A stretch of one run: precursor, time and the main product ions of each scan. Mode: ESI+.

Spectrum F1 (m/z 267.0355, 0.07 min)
strong (>30%): 73.047 91.058 221.270 229.001 252.983 267.033
medium (5-30%): 152.838 176.158 223.900 227.022 265.019

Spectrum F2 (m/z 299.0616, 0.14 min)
strong (>30%): 220.131 285.028 299.063
medium (5-30%): 73.047 91.058 225.043 268.996

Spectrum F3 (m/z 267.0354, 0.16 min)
strong (>30%): 73.047 91.058 252.983
medium (5-30%): 216.057 221.276 229.002 250.969 265.020 267.033

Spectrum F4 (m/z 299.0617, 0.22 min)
strong (>30%): 268.997 285.029 299.062
medium (5-30%): 73.047 104.009

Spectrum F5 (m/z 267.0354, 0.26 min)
strong (>30%): 73.047 91.058 221.272 229.002 252.985
medium (5-30%): 137.120 265.023 267.033

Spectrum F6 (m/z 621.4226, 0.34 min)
strong (>30%): 74.097 183.162
medium (5-30%): 147.186 185.159

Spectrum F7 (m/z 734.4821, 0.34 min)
strong (>30%): 74.097 183.162 185.159
medium (5-30%): 147.185
weak (<5%): 75.100 184.165 292.228 294.225 303.324 403.291 405.289

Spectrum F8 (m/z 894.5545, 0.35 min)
strong (>30%): 74.097 183.162
medium (5-30%): 147.185 185.159 292.228 294.226 401.294 403.291
weak (<5%): 224.259 402.298 405.288

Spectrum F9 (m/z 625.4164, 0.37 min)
strong (>30%): 74.097 185.159
medium (5-30%): 147.186 183.162 217.160
weak (<5%): 75.100 186.162 303.340 402.944 407.498

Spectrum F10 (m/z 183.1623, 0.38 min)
strong (>30%): 74.097
medium (5-30%): 57.071 113.964 131.974 155.975 177.956
weak (<5%): 56.943 72.938 90.948 102.949 114.949 132.959 159.946 159.969

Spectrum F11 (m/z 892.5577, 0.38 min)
strong (>30%): 74.097 183.162
medium (5-30%): 147.186 185.159 292.227 401.295 403.293
weak (<5%): 96.963 105.022 137.939 274.865 294.225 329.956 378.074

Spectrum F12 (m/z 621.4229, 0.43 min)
strong (>30%): 74.097 183.162
medium (5-30%): 147.186 185.159
weak (<5%): 216.904 216.931

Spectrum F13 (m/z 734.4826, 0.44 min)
strong (>30%): 74.097 183.162 185.159
medium (5-30%): 147.186
weak (<5%): 75.101 184.166 224.266 294.226 405.289

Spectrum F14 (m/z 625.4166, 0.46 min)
strong (>30%): 74.097 185.159
medium (5-30%): 147.186 183.162
weak (<5%): 115.876

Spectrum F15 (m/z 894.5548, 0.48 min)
strong (>30%): 74.097 183.162 185.160
medium (5-30%): 147.186 292.228 294.225 401.295 403.291
weak (<5%): 79.966 155.093 302.952

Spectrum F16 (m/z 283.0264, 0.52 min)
strong (>30%): 218.984
medium (5-30%): 190.989 200.973 219.985 232.015 259.964 260.010
weak (<5%): 172.979 187.063 191.990 219.837 242.000 268.979

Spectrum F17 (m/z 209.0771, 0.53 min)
strong (>30%): 158.066 186.061
medium (5-30%): 140.056 162.994 168.050 176.077 204.072
weak (<5%): 144.983 180.960 186.010

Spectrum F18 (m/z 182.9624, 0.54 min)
strong (>30%): 134.999 153.009 162.994
medium (5-30%): 98.978 116.989 144.983 160.082 172.978
weak (<5%): 68.983 86.009 86.993 104.020 105.004 126.973 154.967 178.092

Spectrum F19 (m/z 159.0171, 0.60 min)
strong (>30%): 117.991 136.001
medium (5-30%): 58.954 99.980 154.012
weak (<5%): 118.035 141.007 159.017

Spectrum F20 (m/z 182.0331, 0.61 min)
strong (>30%): 117.991 136.001
medium (5-30%): 58.954 99.980 141.007 159.017
weak (<5%): 163.938

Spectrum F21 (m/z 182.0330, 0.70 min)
strong (>30%): 117.991 136.001
medium (5-30%): 58.954 84.012 99.980 100.025 102.022 120.033 141.007 159.016
weak (<5%): 82.014 92.058 118.036 163.938 176.973

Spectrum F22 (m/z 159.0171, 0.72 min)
strong (>30%): 117.991 136.001
medium (5-30%): 58.954 99.980 154.012 159.017
weak (<5%): 141.007

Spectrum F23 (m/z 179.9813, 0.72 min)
strong (>30%): 82.014 100.025 118.035 179.981
medium (5-30%): 174.976
weak (<5%): 121.089 156.966

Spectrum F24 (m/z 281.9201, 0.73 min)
strong (>30%): 64.016
weak (<5%): 133.940 152.061 201.930

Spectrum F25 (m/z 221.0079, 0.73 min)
strong (>30%): 100.025 179.981 197.992
medium (5-30%): 82.014 118.035 136.046 175.076 216.002
weak (<5%): 80.948 91.058 202.997 221.007

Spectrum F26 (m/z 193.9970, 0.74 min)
strong (>30%): 82.014 100.025 118.035 179.981
medium (5-30%): 74.097 91.024 96.996 176.110 188.991
weak (<5%): 58.998 73.014 77.009 78.985 135.044 170.981 179.952

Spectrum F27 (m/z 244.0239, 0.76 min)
strong (>30%): 100.025 179.981 197.992
medium (5-30%): 82.014 118.035 202.996

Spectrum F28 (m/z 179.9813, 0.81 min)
strong (>30%): 82.014 100.025 118.035 179.981
medium (5-30%): 121.089 174.976
weak (<5%): 156.965 162.091 163.062

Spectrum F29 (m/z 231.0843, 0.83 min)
strong (>30%): 231.083
medium (5-30%): 70.066 199.058 213.124 214.123
weak (<5%): 58.066 82.066 84.045 88.040 98.060 99.045 100.076 103.906 115.075 115.095 137.108 171.113 186.093

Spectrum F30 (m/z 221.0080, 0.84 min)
strong (>30%): 100.025 179.981 197.992
medium (5-30%): 73.047 82.014 91.058 118.035 136.045 175.075 216.001
weak (<5%): 64.016 121.064 147.080 161.971 202.997 203.118 221.007

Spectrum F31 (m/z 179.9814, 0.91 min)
strong (>30%): 82.014 100.025 118.035 179.981
medium (5-30%): 162.091
weak (<5%): 134.097 156.966 162.055 174.976

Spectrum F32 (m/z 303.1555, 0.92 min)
strong (>30%): 55.899 55.942 59.050 70.066 74.097 107.086 110.060 112.077 121.065 128.096 152.071 243.135 259.166 268.132

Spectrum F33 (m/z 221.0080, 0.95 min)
strong (>30%): 100.025 179.981 197.992
medium (5-30%): 73.047 82.014 91.058 118.035 175.075 216.002
weak (<5%): 57.071 60.045 81.070 111.081 119.085 133.101 136.046 137.096 147.079 158.060 175.089 197.961 203.082

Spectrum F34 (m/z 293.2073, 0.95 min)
strong (>30%): 74.097
medium (5-30%): 57.071 60.045 97.120 152.162 164.054 176.071 188.092 190.989 247.106 249.124 275.103 275.140

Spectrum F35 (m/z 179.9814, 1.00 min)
strong (>30%): 82.014 100.025 118.035
medium (5-30%): 134.096 162.091 179.981
weak (<5%): 58.999 80.050 152.071 156.965 174.976

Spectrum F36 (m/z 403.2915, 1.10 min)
strong (>30%): 74.097
medium (5-30%): 284.729 305.016

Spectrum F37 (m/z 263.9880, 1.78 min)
strong (>30%): 120.057 246.961
weak (<5%): 91.055 218.117 232.097 246.113

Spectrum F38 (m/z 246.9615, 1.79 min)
strong (>30%): 120.057 246.962
medium (5-30%): 91.055 218.072 229.063
weak (<5%): 92.063 107.049 119.049 173.060 173.096 201.091

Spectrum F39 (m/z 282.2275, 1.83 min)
strong (>30%): 74.097
medium (5-30%): 57.071 264.123
weak (<5%): 110.060 147.080 152.070 174.092 176.071 190.086 190.121 192.102 208.133 218.081 222.076 222.149 236.091 254.185 264.087 264.157

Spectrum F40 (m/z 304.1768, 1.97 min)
strong (>30%): 72.081 114.103 146.060 173.071 174.055 244.145 245.128 287.150
medium (5-30%): 55.055 73.065 74.097 97.076 103.997 115.087 145.076 230.079 230.154 236.821 258.116 262.155 270.123 286.145

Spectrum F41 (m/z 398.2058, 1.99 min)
strong (>30%): 74.097 285.166 303.132
medium (5-30%): 190.048 208.059 267.155 285.122
weak (<5%): 57.071 125.060 176.071 249.144 288.120 303.164 326.146 334.092 334.132 362.084 363.108 380.094 380.138

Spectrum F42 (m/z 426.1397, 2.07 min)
strong (>30%): 74.097
medium (5-30%): 57.071 303.339 391.105
weak (<5%): 89.921 221.836 258.118

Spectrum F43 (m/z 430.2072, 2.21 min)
strong (>30%): 74.097
medium (5-30%): 57.071 217.943 217.969 349.091
weak (<5%): 108.896 252.716 259.095 303.341 331.081 367.102 377.078 413.133

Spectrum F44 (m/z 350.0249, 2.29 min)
strong (>30%): 60.081 164.047 248.941 290.951 350.025
medium (5-30%): 74.097 94.042 118.042 120.057 146.036 244.946 272.941
weak (<5%): 136.052 163.038 248.919 286.108 332.116 332.188

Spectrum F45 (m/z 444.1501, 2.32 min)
strong (>30%): 74.097
medium (5-30%): 57.071 218.115
weak (<5%): 59.050 70.902 112.091 193.046 195.109 261.077 295.095 303.333 345.093 378.419 381.120

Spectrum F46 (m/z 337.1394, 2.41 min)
strong (>30%): 218.807 291.132 319.126 337.138
medium (5-30%): 74.097 143.086 145.101 147.081 159.080 173.096 175.076 185.096 201.091 203.070 203.106 217.086 227.106 245.081 273.115 291.091 301.114 305.112

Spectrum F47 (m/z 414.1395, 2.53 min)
strong (>30%): 74.097
medium (5-30%): 57.071 217.954
weak (<5%): 69.057 98.061 109.065 113.071 124.076 138.054 152.073 173.097 213.091 259.097 329.821 397.109

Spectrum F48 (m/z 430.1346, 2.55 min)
strong (>30%): 74.097
medium (5-30%): 57.071
weak (<5%): 95.050 124.054 303.327 331.120 349.089 412.125

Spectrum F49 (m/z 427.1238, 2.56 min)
strong (>30%): 74.097
medium (5-30%): 57.071 75.100 116.983 145.988 189.091 199.075 215.071 217.085 219.066 225.092 227.071 227.109 229.085 243.101 245.079 255.103 271.100 285.079 317.146 363.108 398.258

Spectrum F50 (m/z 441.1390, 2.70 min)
strong (>30%): 74.097
medium (5-30%): 57.071 65.060 75.101 185.097 199.110 201.091 219.889 227.106 269.117 271.097 351.128 359.116 377.128 405.120

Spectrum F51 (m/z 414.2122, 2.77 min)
strong (>30%): 74.097
medium (5-30%): 57.071 218.142
weak (<5%): 110.060 141.054 208.060 227.104 273.111 287.091 303.337 315.123 332.115 333.093 333.135 336.108 343.116 351.105 361.133

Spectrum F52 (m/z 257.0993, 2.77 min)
strong (>30%): 257.100
medium (5-30%): 81.070 83.050 109.065 123.080 137.060 147.081 183.080 183.117 193.087 197.097 211.077 211.113 229.084 229.122 239.073
weak (<5%): 142.078 151.075 165.071 169.101 171.116 213.092

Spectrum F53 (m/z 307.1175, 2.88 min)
strong (>30%): 119.086 143.086 145.101 159.081 159.117 161.096 163.075 171.081 171.117 173.096 175.076 187.076 187.112 197.097 201.092 215.070 215.104 243.103 261.119 275.139 289.115 289.153

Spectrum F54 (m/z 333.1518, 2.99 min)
strong (>30%): 333.150
medium (5-30%): 74.097 105.070 143.086 157.102 159.081 171.081 171.116 185.096 187.112 199.112 213.091 227.070 227.107 231.102 241.086 241.123 273.115 287.094 287.130 315.094 315.131

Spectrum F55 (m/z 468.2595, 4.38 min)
strong (>30%): 74.097
medium (5-30%): 57.071 217.860

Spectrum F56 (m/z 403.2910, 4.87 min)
strong (>30%): 74.097
medium (5-30%): 183.163
weak (<5%): 57.071 75.100 79.055 121.065 147.186 151.075 185.096 185.159 187.075 195.118 201.092 211.112 223.112 227.105 237.128 283.133 297.148 303.332 357.130 385.122

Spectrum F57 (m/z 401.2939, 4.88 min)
strong (>30%): 74.097
medium (5-30%): 75.100 183.162 217.889
weak (<5%): 57.071 83.050 97.065 109.065 121.065 145.101 147.080 147.186 159.080 173.096 203.107 209.132 211.112 295.133 309.148 337.140 355.155 383.151

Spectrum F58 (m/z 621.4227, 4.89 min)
strong (>30%): 74.097 183.162
medium (5-30%): 147.186 185.159
weak (<5%): 96.974

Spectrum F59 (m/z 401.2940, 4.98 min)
strong (>30%): 74.097
medium (5-30%): 183.162 218.041
weak (<5%): 57.071 69.034 75.100 109.065 133.101 137.059 143.086 147.186 157.101 195.116 215.106 218.016 223.111 253.122 267.138 295.132 303.332 313.141 355.152

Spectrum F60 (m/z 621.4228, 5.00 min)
strong (>30%): 74.097 183.162
medium (5-30%): 147.186 185.159 218.048 218.073
weak (<5%): 214.791 303.337 598.651

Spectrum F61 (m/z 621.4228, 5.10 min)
strong (>30%): 74.097 183.162
medium (5-30%): 147.186 185.160
weak (<5%): 57.071 147.058 303.325

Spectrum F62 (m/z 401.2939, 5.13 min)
strong (>30%): 74.097
medium (5-30%): 183.163 204.175 205.178 219.038
weak (<5%): 57.071 75.100 83.050 109.065 121.065 147.186 173.096 221.133 223.113 227.106 249.128 355.153 383.150

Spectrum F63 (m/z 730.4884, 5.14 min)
strong (>30%): 74.097 183.162
medium (5-30%): 147.185 185.159 217.756 292.227
weak (<5%): 118.161 155.185 303.319 543.483 544.684

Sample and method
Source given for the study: environmental samples
Acquired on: Q Exactive
Study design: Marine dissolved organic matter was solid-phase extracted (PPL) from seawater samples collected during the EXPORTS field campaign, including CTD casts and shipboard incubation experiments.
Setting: CTD cast seawater
Method: LC-MS/MS positive mode, Q Exactive
Material: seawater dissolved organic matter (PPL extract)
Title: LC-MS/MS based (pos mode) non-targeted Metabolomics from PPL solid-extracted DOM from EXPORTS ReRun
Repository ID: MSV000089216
